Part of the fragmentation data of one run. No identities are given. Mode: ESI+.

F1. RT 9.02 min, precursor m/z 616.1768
[616.1799, 10000], [614.1749, 1442], [613.3740, 1420], [558.1934, 1752], [557.1635, 3127], [554.4044, 2549], [400.2336, 1597], [348.2913, 1442], [324.2460, 1552], [270.0945, 2328], [167.0349, 2217], [113.8764, 1464], [113.0612, 1464], [80.9485, 1420]

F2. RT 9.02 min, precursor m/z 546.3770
[546.3766, 10000], [543.3796, 669], [437.2106, 669], [434.2491, 3420], [378.3059, 679], [378.2278, 811], [323.1315, 660], [322.1607, 848], [273.0609, 622], [267.0826, 603], [237.1306, 1140], [225.0779, 1320], [217.2114, 622], [149.1028, 773]

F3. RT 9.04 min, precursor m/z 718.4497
[718.4497, 10000], [716.4440, 1078], [658.5175, 856], [658.4262, 1989], [606.3220, 1044], [599.6321, 778], [598.4097, 1378], [561.9825, 967], [547.3109, 1500], [546.3079, 1766], [242.1524, 778], [184.0720, 5190], [113.1351, 944], [106.0257, 944]

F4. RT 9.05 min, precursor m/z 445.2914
[445.2946, 10000], [442.2340, 989], [399.2332, 911], [390.3686, 911], [389.2279, 2512], [389.1717, 1177], [333.1694, 1460], [331.2179, 1083], [277.1058, 1821], [195.1412, 864], [149.1342, 1005], [141.9855, 911], [111.0432, 1318], [87.0470, 1130]

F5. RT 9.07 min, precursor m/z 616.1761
[616.1714, 10000], [614.1614, 1038], [558.3713, 1869], [557.1728, 1373], [519.2428, 1086], [391.2804, 1869], [337.1556, 1054], [305.1778, 2668], [280.1587, 1038], [261.0711, 1102], [233.1708, 1709], [219.0991, 1038], [205.1662, 1373], [167.0348, 1357]

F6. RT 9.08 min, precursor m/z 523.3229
[523.3208, 10000], [467.2700, 1609], [429.3290, 1497], [411.1918, 1449], [392.2837, 1194], [329.2456, 1083], [264.1212, 1528], [262.1203, 1003], [221.1193, 1083], [199.9804, 1115], [193.1415, 1163], [162.0930, 1083], [107.0866, 1146], [105.0496, 1035]

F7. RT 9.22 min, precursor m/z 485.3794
[485.3792, 10000], [483.2885, 1388], [371.2617, 931], [371.1545, 1195], [365.1094, 844], [319.1066, 931], [316.8698, 1055], [289.1839, 809], [213.1118, 1195], [149.1416, 1055], [141.0681, 1266], [137.1318, 1107], [104.1125, 967], [103.9847, 861]

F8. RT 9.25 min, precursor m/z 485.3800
[485.3815, 10000], [483.3100, 1002], [427.1939, 968], [414.2609, 935], [387.1821, 952], [371.2615, 1002], [361.3055, 985], [286.2772, 1018], [283.2782, 918], [281.0011, 901], [203.0958, 868], [175.1150, 901], [155.0965, 1002], [151.1510, 1135]

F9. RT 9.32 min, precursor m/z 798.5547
[781.5565, 1400], [780.5478, 1071], [655.5642, 1351], [655.2408, 989], [621.4800, 1005], [437.3238, 1104], [429.3079, 1021], [359.1508, 1021], [342.3066, 972], [203.1267, 972], [185.0783, 989], [184.0729, 10000], [177.0906, 972], [108.0844, 1169]

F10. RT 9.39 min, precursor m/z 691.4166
[691.4191, 10000], [689.4937, 2280], [689.4307, 2505], [575.3077, 1625], [505.3379, 1851], [503.2564, 1444], [449.3696, 1670], [447.2971, 1986], [446.1958, 2122], [445.1907, 1693], [389.2502, 1986], [288.1573, 1648], [146.9070, 1444], [105.0680, 1534]

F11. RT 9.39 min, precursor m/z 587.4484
[587.4455, 10000], [407.2354, 1272], [381.3027, 1213], [365.2653, 1232], [330.2133, 1113], [303.2132, 1193], [263.9572, 1193], [239.1092, 1252], [219.1758, 1153], [213.1496, 1312], [184.0787, 1093], [177.1122, 1093], [165.0958, 1093], [97.1032, 1232]

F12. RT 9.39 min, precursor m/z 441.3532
[441.3547, 10000], [439.5049, 987], [422.3478, 858], [394.2433, 842], [373.1833, 1116], [331.1929, 1230], [310.1230, 809], [229.1574, 890], [166.9964, 1133], [152.1132, 793], [139.0872, 842], [130.1058, 1230], [123.0416, 955], [105.0639, 874]

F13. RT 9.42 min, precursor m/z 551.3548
[551.3599, 10000], [549.3348, 1917], [439.2329, 2542], [380.2072, 1542], [379.2054, 1333], [282.0755, 1479], [251.0874, 1604], [248.1659, 1479], [225.0783, 1438], [218.1530, 1459], [209.0887, 1583], [199.1690, 1459], [185.0821, 6938], [149.1345, 1542]

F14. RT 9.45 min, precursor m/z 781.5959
[641.6022, 1721], [577.5206, 1896], [392.2898, 1846], [390.3128, 2544], [389.3087, 10000], [363.1599, 1920], [184.0717, 5410], [170.9109, 1646], [146.9806, 3042], [135.1236, 1621], [134.1317, 1696], [131.0849, 1621], [125.1031, 1820], [96.9328, 2145]

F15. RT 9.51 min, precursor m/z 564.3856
[564.3859, 10000], [505.3637, 2085], [504.3622, 6050], [482.3789, 3486], [452.2628, 1753], [392.2418, 2140], [371.2657, 2010], [370.2535, 2251], [322.2001, 1439], [311.3141, 2563], [278.7465, 1310], [259.1406, 1384], [258.1362, 2729], [157.0699, 1403]

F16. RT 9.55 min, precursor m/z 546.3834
[544.4305, 4766], [544.3563, 6797], [543.4246, 5931], [438.2138, 2866], [437.2129, 4632], [435.2542, 5199], [434.2485, 6429], [432.2333, 3734], [269.1007, 2765], [185.0782, 10000], [183.0630, 6335], [167.0704, 3900], [139.0753, 3399], [93.0710, 2733]

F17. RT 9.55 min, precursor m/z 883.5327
[883.5314, 10000], [676.3377, 1184], [581.2321, 1296], [576.3855, 1334], [551.3584, 1184], [528.3008, 1390], [307.0099, 1241], [305.9771, 1334], [227.0887, 1466], [161.1353, 1184], [149.0543, 1184], [146.9817, 1484], [112.9217, 1260], [87.0415, 1184]

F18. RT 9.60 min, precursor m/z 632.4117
[632.4110, 10000], [630.4022, 1958], [573.4011, 1561], [572.3899, 2922], [465.3193, 1720], [460.2613, 1799], [356.0699, 1335], [332.1529, 1098], [309.1512, 1085], [293.1903, 1323], [285.0123, 1071], [244.1333, 1019], [223.0611, 1838], [205.0665, 992]

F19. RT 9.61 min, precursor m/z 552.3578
[552.3554, 5874], [550.6234, 10000], [549.3388, 9302], [377.1929, 8321], [355.1952, 5033], [268.1230, 5944], [265.0656, 6084], [255.1088, 5103], [221.0434, 9926], [183.0665, 9860], [171.1003, 5033], [164.0729, 5312], [137.0605, 6433], [117.0933, 5103]

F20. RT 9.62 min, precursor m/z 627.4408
[568.4185, 2507], [445.1206, 1759], [429.0905, 3279], [373.1030, 1747], [372.1039, 3684], [371.0998, 9570], [357.0662, 1595], [356.0718, 2925], [355.0699, 10000], [331.2249, 1228], [299.0673, 1316], [297.0825, 2101], [224.0659, 1329], [223.0623, 3923]

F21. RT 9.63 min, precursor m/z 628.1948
[568.4183, 4058], [445.1201, 2869], [429.0946, 4612], [371.1024, 10000], [356.0644, 6641], [355.0684, 8276], [341.0169, 2069], [306.1309, 2172], [299.0648, 2377], [297.0811, 2888], [281.0478, 2213], [266.1392, 2910], [224.0635, 2131], [223.0615, 5962]

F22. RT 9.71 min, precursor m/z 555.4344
[447.2722, 982], [334.1226, 1063], [254.1349, 1063], [237.1315, 2014], [236.1294, 10000], [221.0479, 1174], [209.1148, 1245], [208.1320, 3845], [197.0797, 1204], [181.1220, 3796], [179.0734, 992], [150.1270, 992], [128.0840, 1104], [109.0640, 1113]

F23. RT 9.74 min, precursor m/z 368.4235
[368.4228, 10000], [366.4358, 1064], [325.3244, 1353], [324.3236, 6885], [309.1431, 836], [253.1441, 1018], [238.9859, 1185], [211.2050, 1003], [184.8911, 881], [183.1814, 988], [159.1253, 1033], [123.0988, 1094], [95.0843, 912], [91.0573, 1003]

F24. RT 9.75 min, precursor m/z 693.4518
[693.4544, 10000], [691.4976, 1317], [691.4572, 1349], [647.1099, 1031], [631.4110, 1317], [627.2552, 1047], [507.3530, 1412], [506.3546, 1412], [505.3480, 1761], [407.2748, 1285], [401.3273, 984], [345.2128, 1301], [341.1530, 1016], [207.1326, 1412]

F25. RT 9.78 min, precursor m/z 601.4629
[601.4641, 10000], [598.4369, 1130], [598.3860, 1111], [397.2716, 1168], [362.1974, 1450], [323.2206, 1111], [294.1126, 1394], [261.1029, 1299], [254.1358, 1318], [173.0141, 1431], [162.1282, 1187], [132.0194, 1600], [121.0649, 2335], [105.0433, 1111]

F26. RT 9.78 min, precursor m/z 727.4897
[727.4828, 7261], [725.4641, 1853], [685.4359, 4385], [589.5428, 1702], [393.2918, 2344], [389.2497, 1682], [379.2218, 1664], [367.3230, 3743], [364.2565, 3232], [361.2127, 1853], [339.2874, 10000], [324.1850, 2003], [306.1680, 1947], [294.3165, 2079]

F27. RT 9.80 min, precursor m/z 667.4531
[665.4352, 7017], [664.4506, 5361], [526.3649, 3977], [463.2979, 3977], [336.1414, 5029], [319.2157, 3811], [287.1919, 3977], [280.1553, 5635], [262.3059, 3811], [229.1409, 8618], [203.1270, 8950], [200.1274, 8618], [132.1040, 3923], [87.0445, 10000]

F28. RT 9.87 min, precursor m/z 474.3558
[474.3551, 10000], [471.3295, 1696], [403.7409, 762], [363.2328, 1255], [362.2281, 2876], [331.7466, 633], [316.3748, 601], [249.0842, 783], [155.0744, 676], [153.0659, 665], [149.0249, 1577], [135.0564, 687], [125.1008, 826], [125.0608, 654]

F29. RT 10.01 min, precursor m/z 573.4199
[573.4224, 10000], [489.3628, 956], [461.2936, 2258], [377.2412, 1448], [359.2321, 992], [348.1364, 774], [331.2363, 1466], [248.1225, 2095], [247.1058, 1530], [241.0647, 1166], [239.0536, 1266], [202.1214, 1411], [177.0871, 1458], [167.0733, 947]

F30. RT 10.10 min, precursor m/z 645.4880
[645.4906, 10000], [641.5004, 833], [587.3858, 1417], [538.9775, 792], [475.3726, 833], [475.2644, 1125], [317.1709, 778], [299.1548, 847], [282.1462, 833], [281.1507, 847], [267.0797, 820], [263.1273, 1805], [235.1358, 1583], [206.1301, 806]

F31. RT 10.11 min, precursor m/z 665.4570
[665.4543, 1615], [663.4578, 10000], [662.9472, 1184], [662.4536, 1155], [661.9551, 930], [609.3961, 1233], [608.3930, 3816], [607.3928, 9150], [553.3315, 1204], [552.3372, 2349], [551.3263, 4688], [499.2867, 773], [496.2809, 1135], [495.2680, 1047]

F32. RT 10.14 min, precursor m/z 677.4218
[677.4227, 4822], [675.4670, 3132], [674.4590, 3376], [663.4576, 4993], [619.4181, 3806], [608.3977, 1816], [607.3932, 10000], [563.3513, 1316], [552.3400, 1946], [551.3290, 2747], [495.2658, 5366], [257.1076, 1416], [239.0887, 1874], [237.0743, 1860]

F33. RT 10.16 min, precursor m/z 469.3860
[469.3854, 10000], [432.4035, 518], [401.1210, 668], [379.0740, 529], [287.1796, 518], [263.1085, 828], [233.1182, 568], [215.1053, 1586], [187.1281, 529], [179.1044, 648], [177.1624, 538], [165.1254, 608], [147.0830, 688], [115.0611, 688]

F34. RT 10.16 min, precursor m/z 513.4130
[513.4139, 10000], [511.0232, 372], [507.6719, 279], [455.3477, 346], [427.3013, 300], [404.9361, 305], [283.2652, 310], [281.1014, 274], [256.2641, 403], [243.1473, 325], [226.1851, 362], [189.0911, 289], [132.1042, 331], [124.0891, 362]

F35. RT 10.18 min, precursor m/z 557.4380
[557.4393, 10000], [555.5355, 219], [554.8376, 223], [494.7168, 223], [478.4277, 215], [472.2347, 249], [469.4267, 226], [419.2278, 263], [414.2163, 226], [403.2571, 249], [367.3877, 226], [153.0559, 230], [151.1436, 256], [117.0675, 223]

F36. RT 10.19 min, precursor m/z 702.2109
[430.0865, 2927], [429.0857, 3035], [371.1013, 3445], [359.0302, 3840], [356.0745, 5532], [355.0709, 10000], [301.0597, 2180], [299.0619, 4924], [297.0875, 2195], [285.0090, 3049], [230.0961, 3110], [225.0399, 2211], [223.0644, 5532], [186.1053, 3262]

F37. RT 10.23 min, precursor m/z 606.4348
[606.4316, 1115], [546.4143, 1035], [436.2906, 742], [435.2859, 806], [434.2898, 2561], [416.2769, 836], [323.1693, 1881], [322.1633, 10000], [305.1549, 870], [304.1542, 2468], [277.1595, 1284], [276.1595, 3240], [262.1409, 836], [258.1461, 870]

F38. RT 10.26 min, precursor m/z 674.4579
[674.4583, 10000], [611.4858, 1450], [421.2533, 3274], [417.2885, 1582], [391.2827, 2505], [350.2041, 1648], [336.2654, 1670], [335.2783, 1516], [335.2171, 5142], [294.1326, 4746], [258.1308, 1516], [235.0290, 1604], [210.0840, 1560], [105.0678, 1428]

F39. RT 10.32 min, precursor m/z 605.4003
[605.4024, 10000], [603.5026, 1803], [603.4069, 4087], [493.2438, 1947], [453.2921, 1610], [452.7802, 1827], [349.2635, 2115], [323.1672, 1971], [322.1688, 6587], [280.1586, 1490], [276.1527, 2140], [262.1416, 1587], [217.1174, 1707], [205.0466, 1490]

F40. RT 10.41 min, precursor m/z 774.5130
[774.5112, 10000], [772.4899, 4399], [714.4913, 3291], [712.4999, 1327], [642.1992, 1637], [525.3392, 1309], [439.3167, 1255], [406.2285, 1255], [354.1957, 1237], [334.1707, 1654], [306.1655, 2054], [184.0750, 6816], [87.0414, 2236], [80.9466, 1218]

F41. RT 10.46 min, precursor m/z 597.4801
[538.2523, 2000], [489.3023, 3777], [488.2960, 5000], [345.7839, 2111], [327.3365, 2333], [310.3081, 2695], [265.1270, 6641], [264.1230, 10000], [236.1278, 2444], [216.1022, 2167], [192.1329, 2834], [188.9460, 1945], [163.1119, 2167], [94.0771, 2028]

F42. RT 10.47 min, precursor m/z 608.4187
[608.4247, 10000], [606.4055, 3981], [605.4030, 4621], [539.5857, 1260], [357.1949, 1400], [322.9957, 1280], [264.1377, 1460], [239.0603, 3040], [227.0915, 1380], [185.1291, 1380], [157.1256, 1780], [149.0638, 1300], [132.1040, 1380], [117.0933, 1540]

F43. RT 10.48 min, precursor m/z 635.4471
[635.4518, 10000], [633.4381, 6611], [633.3831, 1453], [523.3241, 3687], [522.3265, 1312], [521.3033, 2937], [475.5237, 969], [380.3481, 953], [318.2016, 1047], [286.8123, 1156], [226.9478, 1031], [201.1064, 938], [137.1364, 1312], [82.9422, 938]

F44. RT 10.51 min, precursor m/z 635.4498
[635.4453, 10000], [633.4319, 6465], [587.4241, 1007], [524.3307, 1284], [523.3241, 3022], [522.3088, 1124], [521.3064, 2087], [505.3146, 1313], [409.1812, 1182], [394.1861, 934], [301.2468, 978], [208.1068, 949], [194.0212, 949], [177.1148, 1022]

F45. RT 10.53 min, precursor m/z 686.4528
[686.4568, 10000], [684.5842, 1515], [684.5004, 5239], [683.4930, 9351], [683.4431, 1827], [461.6810, 1635], [438.7838, 1490], [333.1708, 1779], [227.1246, 1731], [216.1462, 1851], [215.1478, 3269], [171.1005, 1731], [117.0934, 1443], [87.0451, 1923]

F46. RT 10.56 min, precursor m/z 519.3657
[519.3630, 10000], [517.3405, 1915], [516.3962, 1305], [516.3571, 2231], [481.2933, 1327], [461.3949, 1263], [459.4201, 1263], [408.2340, 1327], [407.2458, 2654], [381.3334, 1769], [268.2600, 1368], [165.0497, 1221], [153.0560, 1242], [139.0730, 1348]

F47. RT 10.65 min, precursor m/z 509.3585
[509.3613, 10000], [507.3298, 1951], [487.7859, 1415], [465.3393, 1464], [416.3587, 1512], [397.2307, 2830], [382.3208, 1390], [371.1634, 1830], [369.3521, 1659], [293.0600, 1902], [283.2778, 1488], [247.0485, 1512], [245.0840, 1830], [97.1127, 1415]

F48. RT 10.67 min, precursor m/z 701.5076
[701.5076, 10000], [699.5849, 1495], [698.4399, 1048], [589.3846, 1203], [488.3225, 1581], [415.2448, 1255], [376.1876, 2544], [339.2760, 1100], [319.1775, 1117], [245.0596, 1031], [226.9523, 1134], [157.1232, 2062], [135.1210, 1014], [120.9842, 1185]

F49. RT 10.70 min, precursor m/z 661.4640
[661.4684, 10000], [591.4924, 1384], [551.3320, 1541], [503.2918, 1272], [491.3804, 1205], [438.3553, 1272], [426.9437, 1406], [317.1742, 1317], [263.1083, 1161], [247.2084, 1406], [200.8698, 1541], [193.1140, 1272], [190.8911, 1183], [109.0996, 1451]

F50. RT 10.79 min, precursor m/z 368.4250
[368.4249, 10000], [325.3267, 1796], [324.3264, 2349], [324.1942, 925], [309.1332, 732], [303.1960, 829], [289.3431, 953], [228.1566, 732], [183.1899, 1077], [166.1627, 870], [156.1382, 939], [128.1092, 732], [109.1121, 953], [85.0995, 746]

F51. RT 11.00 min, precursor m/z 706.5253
[706.5274, 10000], [704.9806, 1940], [704.4771, 1729], [703.5247, 1799], [702.5151, 2477], [663.4621, 1613], [596.3996, 1753], [595.4084, 1659], [594.3981, 4346], [537.8667, 1636], [464.2657, 1869], [445.1119, 1823], [371.1621, 3716], [315.1885, 2009]

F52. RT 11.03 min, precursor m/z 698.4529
[695.9940, 7819], [452.4636, 8077], [369.0131, 7819], [362.1414, 7692], [344.7722, 7819], [320.2227, 10000], [303.1647, 7692], [216.9244, 8720], [200.1267, 8720], [187.0302, 8588], [161.8224, 9231], [139.0731, 9874], [87.0470, 7951], [80.9503, 7692]

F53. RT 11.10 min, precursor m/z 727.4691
[724.9979, 2766], [724.4963, 2500], [686.4459, 5415], [685.4383, 10000], [666.5613, 3750], [661.4124, 2615], [554.4265, 2424], [520.2031, 2615], [371.1769, 3523], [339.2847, 3901], [336.1385, 5151], [215.1651, 4128], [177.1224, 2842], [87.0439, 2539]

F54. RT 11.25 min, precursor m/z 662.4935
[662.4976, 10000], [659.4778, 2008], [551.3690, 2377], [550.3730, 1414], [448.2981, 1188], [438.2570, 1229], [420.3053, 2356], [413.1692, 1476], [280.1653, 1188], [277.1721, 1311], [255.1565, 1311], [205.1064, 1660], [181.9487, 1311], [89.0577, 1434]

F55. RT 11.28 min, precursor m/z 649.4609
[649.4633, 8911], [647.4460, 10000], [646.4476, 1299], [537.3370, 2318], [535.3163, 2095], [519.3525, 1075], [425.2214, 1229], [423.2024, 1159], [287.1474, 1047], [286.1379, 1509], [285.8094, 1118], [245.1174, 1215], [213.0769, 1383], [211.0586, 1243]

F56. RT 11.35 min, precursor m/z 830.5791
[830.5685, 10000], [775.5322, 1470], [774.5505, 1896], [770.5369, 1493], [658.4375, 1707], [460.0178, 1398], [407.2440, 1351], [367.8042, 1422], [362.6983, 1304], [334.1773, 1470], [320.8637, 1422], [240.9111, 1398], [216.9394, 1327], [119.0810, 1422]

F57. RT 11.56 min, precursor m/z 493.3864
[493.3864, 10000], [490.3948, 903], [475.4381, 1168], [382.2663, 2009], [381.2615, 8364], [378.0033, 1184], [355.8185, 872], [342.7642, 903], [289.2048, 1059], [269.1383, 3582], [233.0804, 919], [225.1194, 888], [223.1351, 872], [163.8978, 950]

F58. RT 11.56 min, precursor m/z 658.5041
[658.5020, 10000], [656.4881, 4978], [655.5611, 1236], [595.5227, 681], [547.3754, 1553], [546.3751, 1168], [544.4026, 748], [544.3594, 2290], [435.2683, 1043], [414.2256, 896], [383.2611, 771], [235.0846, 726], [225.0761, 1871], [158.9641, 862]

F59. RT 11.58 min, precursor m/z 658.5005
[658.5007, 10000], [656.4846, 5884], [602.4429, 523], [547.3901, 687], [546.3771, 1790], [545.3705, 656], [544.3622, 1719], [489.3156, 555], [432.2376, 906], [353.8031, 711], [225.0731, 1156], [207.1499, 562], [207.0955, 594], [181.0890, 633]

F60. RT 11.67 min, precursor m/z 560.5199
[560.5273, 10000], [516.4469, 5905], [452.2472, 5715], [419.8954, 8095], [384.0590, 8095], [251.1586, 6475], [251.0484, 6095], [221.0098, 6765], [173.0743, 5715], [153.0509, 6955], [136.1232, 5905], [136.0908, 5715], [123.9405, 6190], [110.0712, 6285]

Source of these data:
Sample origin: Mus musculus
Acquired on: maXis
Sample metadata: method: extraction methanol-water (1:1); C18 positive ESI; extract: methanol-water (1:1); health: healthy; genotype: specific pathogen free; sex: female
Study: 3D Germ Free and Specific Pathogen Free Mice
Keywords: mouse
Repository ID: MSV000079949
